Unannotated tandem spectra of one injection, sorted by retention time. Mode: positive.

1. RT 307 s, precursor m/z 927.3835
**s (50-100%)** 923.0121; 927.3792
**m (15-50%)** 924.0144
**w (0-15%)** 790.9924; 867.3840; 678.9753; 925.0153; 247.9313; 321.9268; 868.3571; 193.1055; 807.3365; 365.2137; 207.1198; 922.0325; 425.2247; 792.0001; 808.3365; 179.0809; 687.3080; 922.8542; 747.3126; 688.3054; 245.9394; 627.2686

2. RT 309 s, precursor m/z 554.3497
**s (50-100%)** 554.3506
**w (0-15%)** 241.1129; 551.3077; 380.2032; 552.4379; 552.3945; 497.2431; 549.3099; 168.1152; 495.7224; 452.2159; 508.3973; 163.0712; 279.1449; 180.8612; 551.3686; 177.1693; 325.2798; 242.2728; 319.1497; 460.3414; 175.1106; 326.1531; 135.0798; 205.0828; 242.2457; 318.2960; 121.1272; 511.2363; 537.3401; 245.1380; 549.9883; 207.0819; 219.1245; 261.1279; 288.1165

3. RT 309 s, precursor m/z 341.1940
**s (50-100%)** 341.1942
**m (15-50%)** 163.0765; 105.0312
**w (0-15%)** 339.1082; 236.0481; 128.1110; 227.1325; 94.0695; 269.1569; 95.0518; 210.1646; 293.0750; 101.0658; 339.1618; 269.1306; 330.1193; 101.0054; 202.1121; 221.1631; 109.1008; 203.0560; 233.2066; 293.2093; 339.2468; 167.0654; 173.1339; 339.3027; 139.1182; 164.0800; 180.9724; 255.2267; 239.0479; 265.1347; 181.0388; 198.0735; 281.9421

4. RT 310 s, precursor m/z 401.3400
**s (50-100%)** 383.3268; 115.0853
**m (15-50%)** 149.0607; 399.2955; 123.1193; 177.1297; 384.3159; 143.0225; 263.1240; 386.2734; 365.3185; 163.1537; 216.1841; 243.1643; 399.2599; 366.3136; 367.1743; 389.0887; 219.1001; 296.2557; 382.3096; 133.0962; 205.1169; 144.0667; 290.1205; 351.1429
**w (0-15%)** 116.0682; 137.1374; 292.2052; 385.3467; 202.1073; 276.1772; 399.3498; 175.1531; 191.0986; 325.0191

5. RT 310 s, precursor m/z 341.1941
**s (50-100%)** 163.0751; 341.1942
**m (15-50%)** 339.1126; 105.0341
**w (0-15%)** 285.1299; 167.0760; 203.0489; 325.1967; 95.0845; 123.0781; 339.2674; 332.1859; 177.0301; 111.0769; 275.0722; 157.1077; 339.2228; 93.0710; 227.1933; 159.0812; 189.1096; 193.0753; 292.1500; 293.2581; 81.0691; 105.0719; 189.1284; 265.1548; 277.2175; 129.0657; 145.1062; 169.0830; 260.1127; 275.1952; 312.0531; 183.1385

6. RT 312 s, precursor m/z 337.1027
**s (50-100%)** 337.1046
**m (15-50%)** 335.2200
**w (0-15%)** 163.0714; 81.0688; 272.2941

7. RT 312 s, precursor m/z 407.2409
**s (50-100%)** 407.2395
**w (0-15%)** 178.1267; 405.2286; 405.1928; 365.1478; 195.0227; 135.1181; 371.2133; 149.0522; 187.0143; 211.1197; 353.2793; 292.2271; 184.0197; 205.1226; 229.0828; 405.0143; 121.1032; 293.1600; 335.0088; 133.0872; 147.1086; 157.1048; 321.1691; 343.0533; 386.2710; 125.0994; 323.1494; 366.1576; 97.0659; 230.1118; 352.1064; 215.1475; 238.2556; 281.2303; 304.1872

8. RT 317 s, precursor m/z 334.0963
**s (50-100%)** 149.0594
**m (15-50%)** 334.0963
**w (0-15%)** 150.0629; 105.0337; 215.0229; 197.0126

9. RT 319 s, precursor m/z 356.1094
**s (50-100%)** 149.0595
**m (15-50%)** 356.1098; 105.0328
**w (0-15%)** 215.0209; 159.1157; 311.0762

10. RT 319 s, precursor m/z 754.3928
**s (50-100%)** 440.2761; 299.2577
**m (15-50%)** 441.2100; 441.2801
**w (0-15%)** 300.2607; 149.0601; 422.2664; 337.1046; 268.2606; 442.2115; 401.3339; 442.2823; 423.2619

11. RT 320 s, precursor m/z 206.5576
**s (50-100%)** 105.0332; 197.0113; 195.0514
**m (15-50%)** 165.1129; 204.0564; 77.0378; 160.9922
**w (0-15%)** 179.0045; 168.9957; 177.1255; 195.0194; 148.0173; 198.0156; 106.0360; 124.0895; 198.2040; 109.0960; 189.1683; 203.0554; 125.0938; 106.9155; 147.8744; 201.0858; 97.1008

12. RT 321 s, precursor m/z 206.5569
**s (50-100%)** 105.0324
**m (15-50%)** 204.0551; 165.1135; 197.0128
**w (0-15%)** 195.0495; 179.0047; 166.1171; 160.9905; 178.9881; 165.0228; 187.1108; 195.1038; 147.0737; 106.0377; 117.0069; 137.1375; 198.0031; 95.0481; 148.0884; 205.0088

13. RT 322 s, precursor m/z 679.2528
**s (50-100%)** 365.1363
**m (15-50%)** 337.1043; 366.1401
**w (0-15%)** 338.1097; 677.4478; 367.1422; 365.2263

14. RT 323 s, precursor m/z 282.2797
**s (50-100%)** 282.2807
**m (15-50%)** 264.2659
**w (0-15%)** 252.2657; 263.2059; 184.2117; 266.2081; 127.0396; 243.0922; 135.0788; 211.9827; 212.9833; 253.2703; 79.0585; 274.0392; 99.0760; 156.0819; 205.1994; 136.1120; 220.0885; 267.0017; 181.0382; 265.1111; 100.1072; 105.0038; 225.7634; 95.0862; 264.1990; 169.1027; 185.1383; 192.9581; 193.1100; 264.1126; 123.0781

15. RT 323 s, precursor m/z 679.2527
**s (50-100%)** 365.1353; 337.1046
**m (15-50%)** 366.1384
**w (0-15%)** 338.1083; 367.1451; 365.1936

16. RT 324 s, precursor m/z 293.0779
**s (50-100%)** 293.0801
**m (15-50%)** 149.0545; 291.1966
**w (0-15%)** 81.0716; 83.0798; 122.1088; 125.1035; 212.0909; 251.1410; 109.0996; 147.0784; 149.0203; 111.0358; 172.1339; 175.1132; 283.0758; 274.0808; 167.9860; 107.0859; 159.0323; 275.2035; 151.0737; 170.0305; 170.0565; 177.1246; 235.1658; 246.2191; 105.0317; 223.1342; 219.0218; 291.2448; 237.1838; 264.2318; 291.2894

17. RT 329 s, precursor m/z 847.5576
**s (50-100%)** 424.2827
**m (15-50%)** 425.2879; 808.0010; 252.2701
**w (0-15%)** 847.5640; 809.0121; 270.2767; 406.2684; 253.2711; 350.2466; 426.2831; 271.2876; 198.0545; 155.0111; 523.9568; 367.1793

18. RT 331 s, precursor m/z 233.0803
**s (50-100%)** 233.0771
**m (15-50%)** 101.0237
**w (0-15%)** 102.0230; 172.9471; 190.9600; 119.0329; 103.0264; 105.0331; 195.0378; 157.0847; 159.0710; 160.9891; 211.9868; 87.0452; 158.0831

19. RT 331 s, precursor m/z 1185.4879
**s (50-100%)** 1185.4926
**w (0-15%)** 1065.4404; 1125.4659; 1006.4277; 825.3658; 157.1039; 173.0844; 1005.4083; 885.3677; 1127.4590; 136.0903; 1126.4590; 424.2589; 1067.5083; 1066.4631; 195.1750; 391.0955; 564.3090; 182.9952; 166.0649; 168.0813; 271.1614; 503.2881; 945.4097; 159.0769; 1066.3691; 183.1179; 201.1341; 816.8772; 883.1158; 155.0722; 205.0977; 207.1192; 383.2230; 595.3724; 381.1750

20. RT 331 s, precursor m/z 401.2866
**s (50-100%)** 401.2900
**w (0-15%)** 149.0614; 383.3298; 399.3286; 123.1178; 336.2315; 135.0501; 251.1653; 211.0576; 385.2986; 271.0818; 286.1805; 251.2537; 145.1038; 399.2744; 365.2325; 83.0849; 241.0209; 187.1069; 227.1156; 187.1486; 195.1345; 329.2134; 129.0171; 276.1843; 81.0695; 180.9773; 284.0824; 353.2307; 259.1512; 301.2137; 384.3264; 123.0437; 223.1390; 225.1172; 336.0963

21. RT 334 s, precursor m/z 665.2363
**s (50-100%)** 351.1202
**m (15-50%)** 337.1045; 352.1220
**w (0-15%)** 338.1086

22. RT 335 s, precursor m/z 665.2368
**s (50-100%)** 351.1210; 337.1054
**m (15-50%)** 352.1256
**w (0-15%)** 338.1075; 339.1125; 353.1218

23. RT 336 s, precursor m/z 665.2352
**s (50-100%)** 351.1214; 337.1046
**m (15-50%)** 352.1237; 338.1098

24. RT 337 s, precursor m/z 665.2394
**s (50-100%)** 351.1204; 337.1049
**m (15-50%)** 352.1228; 338.1088
**w (0-15%)** 663.4296

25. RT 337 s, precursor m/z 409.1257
**s (50-100%)** 409.1245
**w (0-15%)** 407.1405; 228.0891; 407.3347; 181.0866; 407.2984; 253.1905; 125.0028; 136.0442; 133.1006; 393.2986; 349.1538; 154.9399; 155.0682; 121.0984; 249.0717; 295.2368; 137.1078; 179.1342; 251.1610; 254.1126; 317.0723; 372.2580; 245.1234; 84.0796; 164.1501; 225.1834; 341.2045; 371.2454; 151.0791; 195.1277; 199.1428; 263.0950; 308.0671; 305.9037; 164.9290

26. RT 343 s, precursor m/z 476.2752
**s (50-100%)** 476.2824; 433.2328
**m (15-50%)** 195.0014; 474.3149; 416.2320; 313.2762; 415.2178; 165.0894; 176.9952; 301.2680; 123.1012; 173.0391; 233.1295; 356.1738; 237.1055; 429.1223; 434.2381; 314.2932; 474.2725; 133.1019; 149.1031; 187.1132; 207.2154; 120.0802; 287.2378
**w (0-15%)** 207.1787; 342.1981; 195.1196; 233.1516; 319.1877; 149.1295; 191.0723; 136.9287; 160.1198; 265.1269; 459.2044

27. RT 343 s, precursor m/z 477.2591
**s (50-100%)** 477.2612
**w (0-15%)** 195.0045; 251.0299; 109.1020; 361.2455; 434.2398; 425.3494; 475.3527; 278.1649; 387.1467; 474.2732; 475.4064; 433.2185; 466.1131; 125.0960; 468.2574; 475.3282; 475.2821; 127.9245; 365.2024; 419.6948; 111.1166; 265.2569; 434.3059; 475.2507; 171.1218; 250.0152; 261.1043; 264.1801; 323.2537; 422.3170; 143.1884; 213.0845; 369.1895; 407.1686; 121.0984

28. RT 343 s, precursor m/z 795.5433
**s (50-100%)** 795.5477
**w (0-15%)** 478.2674; 407.1915; 454.2957; 169.1133; 477.2605; 793.4513; 229.0462; 714.2147; 768.3113; 225.1217; 633.2029; 184.0756; 132.9955; 337.1044; 673.6433; 791.4448; 792.4411; 196.9429; 268.1169; 474.0404; 340.1082; 478.7270; 524.2515; 792.5197; 283.1647; 791.5109; 149.0589; 291.1668; 525.3320; 275.9951; 494.1906; 586.2866; 133.0876; 437.1827; 590.1776

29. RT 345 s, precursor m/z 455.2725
**s (50-100%)** 155.0104; 229.0460
**m (15-50%)** 313.2741; 98.9834; 453.2961
**w (0-15%)** 173.0243; 381.2377; 97.1026; 314.2800; 436.2769; 156.0139; 453.2268; 83.0833; 282.2780; 205.1572; 366.2649; 81.0731; 111.1124; 155.0676; 265.2514; 84.0914

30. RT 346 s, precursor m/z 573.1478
**s (50-100%)** 573.1508
**m (15-50%)** 337.1040; 441.1037; 513.1232; 515.1164; 261.1075; 500.1182; 456.1144; 443.1052; 501.1187; 499.1066; 502.1116; 442.1069; 516.1281; 514.1222
**w (0-15%)** 440.0890; 504.1165; 453.1058; 445.0984; 365.1366; 537.1181; 458.1148; 517.1152; 444.1068; 454.1281; 503.1186; 497.1122; 338.1025; 338.2031; 457.0890; 571.2866; 502.0434; 477.2421; 139.0790; 384.3796; 570.4671

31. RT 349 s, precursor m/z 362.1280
**s (50-100%)** 163.0747
**m (15-50%)** 105.0329; 362.1277; 164.0787

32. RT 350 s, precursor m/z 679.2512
**s (50-100%)** 337.1047; 365.1352
**m (15-50%)** 338.1084
**w (0-15%)** 366.1389

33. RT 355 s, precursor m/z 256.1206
**s (50-100%)** 226.1096
**m (15-50%)** 215.1066; 196.1008; 256.1211; 238.1111; 203.1069
**w (0-15%)** 189.0926; 216.1171; 181.0754; 217.1018; 224.1166; 205.1049; 233.1166; 168.0683; 179.0670; 208.1025; 176.0826; 227.1174; 195.0921; 202.0940; 229.1191; 180.0710; 233.0868; 234.1197; 174.0736

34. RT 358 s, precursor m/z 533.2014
**s (50-100%)** 362.1283
**m (15-50%)** 163.0755
**w (0-15%)** 503.1382; 363.1326; 105.0336; 399.1119; 504.1424; 521.1484; 215.0221; 301.1119; 197.0121; 364.1233; 149.0593

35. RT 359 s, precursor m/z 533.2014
**s (50-100%)** 362.1285
**m (15-50%)** 163.0756; 503.1379
**w (0-15%)** 105.0332; 363.1299; 399.1112; 504.1372; 521.1504; 149.0595; 215.0234; 301.1094; 197.0127; 164.0793; 364.1234; 179.0023

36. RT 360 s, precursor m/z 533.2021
**s (50-100%)** 362.1284
**m (15-50%)** 163.0752
**w (0-15%)** 503.1385; 363.1308; 105.0339; 399.1122; 521.1485; 197.0121; 301.1098; 215.0236; 504.1403

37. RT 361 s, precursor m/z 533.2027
**s (50-100%)** 362.1280
**w (0-15%)** 163.0754; 363.1304; 503.1372; 399.1121; 105.0331; 521.1490; 197.0120; 215.0230; 504.1411; 301.1093

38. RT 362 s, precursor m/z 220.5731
**s (50-100%)** 105.0342; 197.0135
**m (15-50%)** 209.0635; 215.0204; 163.0736
**w (0-15%)** 178.9985; 218.0705; 106.0368; 164.0817; 212.9963; 200.9601; 104.0895; 209.1918; 215.2082; 160.9891; 168.9973; 163.0440; 104.9973; 163.1131; 123.1191; 163.1501; 216.0226; 217.9884; 165.9904; 207.0571; 81.0691; 150.9839; 209.0236; 95.0485; 130.9975; 217.0179

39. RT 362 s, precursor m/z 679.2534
**s (50-100%)** 365.1355
**m (15-50%)** 337.1048; 366.1392
**w (0-15%)** 338.1086; 133.0851; 177.1133; 89.0608; 367.1438

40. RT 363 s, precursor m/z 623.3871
**s (50-100%)** 365.1356
**m (15-50%)** 623.3795; 89.0596; 133.0848; 366.1397; 177.1134
**w (0-15%)** 221.1390; 166.0883; 291.2318; 621.3956; 621.7225; 247.2048; 210.1174; 311.2050; 232.1294; 618.0382; 124.0813; 333.2158; 87.0447; 144.0751; 85.1007; 616.0562; 495.2639; 617.3622; 121.0649; 331.1919; 615.7191; 617.7051; 367.1328; 188.1032; 451.2353; 147.0845; 134.0905; 407.2007

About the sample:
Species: Homo sapiens
Acquired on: maXis
Sample: material: feces
Project: Danone fermentation study
